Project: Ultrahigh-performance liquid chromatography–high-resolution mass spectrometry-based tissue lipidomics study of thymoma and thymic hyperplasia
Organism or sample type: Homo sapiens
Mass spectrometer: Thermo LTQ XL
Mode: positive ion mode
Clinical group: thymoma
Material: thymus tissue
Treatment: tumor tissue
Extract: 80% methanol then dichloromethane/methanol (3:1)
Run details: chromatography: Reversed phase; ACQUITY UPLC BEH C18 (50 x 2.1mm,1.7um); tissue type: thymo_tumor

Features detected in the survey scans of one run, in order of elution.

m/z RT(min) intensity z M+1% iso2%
495.228 7.83 1.6e4 - - -
198.227 7.85 4.8e4 - - -
658.540 7.85 3.7e4 - - -
747.597 7.85 3.6e4 - - -
906.585 7.85 3.0e4 - - -
844.620 7.85 2.9e4 1 75 -
429.419 7.85 2.4e4 - - -
274.274 7.85 2.1e4 - - -
551.308 7.85 2.1e4 - - -
674.511 7.85 1.8e4 - - -
618.361 7.85 1.6e4 - - -
187.638 7.85 1.4e4 - - -
810.558 7.86 3.7e4 - - -
888.637 7.86 1.9e4 - - -
495.238 7.86 1.8e4 - - -
706.510 7.86 1.7e4 - - -
750.578 7.88 4.5e4 1 47 -
839.624 7.88 4.2e4 - - -
864.637 7.88 3.6e4 - - -
780.553 7.88 3.1e4 1 36 -
750.497 7.88 1.8e4 - - -
750.602 7.88 1.7e4 - - -
759.594 7.88 1.7e4 - - -
753.553 7.89 7.4e4 - - -
930.605 7.89 5.9e4 - - -
744.614 7.89 3.3e4 - - -
719.607 7.89 2.3e4 - - -
794.672 7.89 2.1e4 - - -
836.590 7.89 2.1e4 - - -
794.549 7.89 1.9e4 - - -
889.578 7.89 1.9e4 1 84 -
768.659 7.89 1.8e4 - - -
810.674 7.89 1.8e4 - - -
836.665 7.89 1.6e4 - - -
750.623 7.89 1.5e4 - - -
726.555 7.89 1.4e4 - - -
495.220 7.89 1.3e4 - - -
100.736 7.91 3.4e4 - - -
806.605 7.91 2.1e4 - - -
429.426 7.91 1.8e4 - - -
750.487 7.91 1.8e4 - - -
430.407 7.91 1.7e4 - - -
382.331 7.91 1.6e4 - - -
768.522 7.92 2.0e4 - - -
758.601 7.92 2.0e4 - - -
794.663 7.92 1.9e4 - - -
750.609 7.92 1.4e4 - - -
100.512 7.93 6.6e4 - - -
184.073 7.93 2.2e4 - - -
795.646 7.93 2.2e4 - - -
794.681 7.93 1.9e4 - - -
720.609 7.93 1.7e4 - - -
618.372 7.93 1.3e4 - - -
794.537 7.95 2.1e4 - - -
768.536 7.95 1.9e4 - - -
768.670 7.95 1.5e4 - - -
816.585 7.95 1.5e4 - - -
750.479 7.95 1.5e4 - - -
429.404 7.96 7.5e4 - - -
608.524 7.96 7.1e4 1 37 -
810.627 7.96 4.1e4 - - -
794.653 7.96 3.6e4 - - -
338.342 7.96 3.5e4 - - -
538.538 7.96 3.0e4 - - -
784.564 7.96 3.0e4 - - -
770.574 7.96 2.9e4 - - -
576.474 7.96 1.9e4 - - -
174.160 7.96 1.9e4 - - -
607.383 7.96 1.6e4 - - -
769.638 7.96 1.6e4 - - -
794.521 7.96 1.3e4 - - -
116.143 7.96 1.3e4 - - -
583.576 7.98 3.8e4 1 32 -
921.857 7.98 2.0e4 - - -
770.579 7.98 1.7e4 - - -
1076.030 7.99 5.2e4 1 75 -
704.560 7.99 3.5e4 1 37 -
1098.011 7.99 2.2e4 1 67 -
865.642 7.99 1.3e4 - - -
560.500 8.01 3.1e4 - - -
783.607 8.01 1.9e4 - - -
912.644 8.01 1.7e4 - - -
125.986 8.01 1.3e4 - - -
818.567 8.02 3.2e4 1 44 -
734.463 8.05 5.8e4 1 51 -
782.604 8.05 4.8e4 - - -
757.554 8.05 2.9e4 - - -
772.523 8.05 2.7e4 - - -
735.678 8.05 2.2e4 - - -
734.632 8.07 1.3e5 1 48 -
846.634 8.07 3.1e4 - - -
735.732 8.07 2.3e4 - - -
734.851 8.07 2.0e4 - - -
734.294 8.07 2.0e4 - - -
735.241 8.07 1.7e4 - - -
735.258 8.07 1.4e4 - - -
734.756 8.08 3.3e4 - - -
734.989 8.08 2.3e4 - - -
734.887 8.08 1.9e4 3 78 -
734.251 8.08 1.9e4 - - -
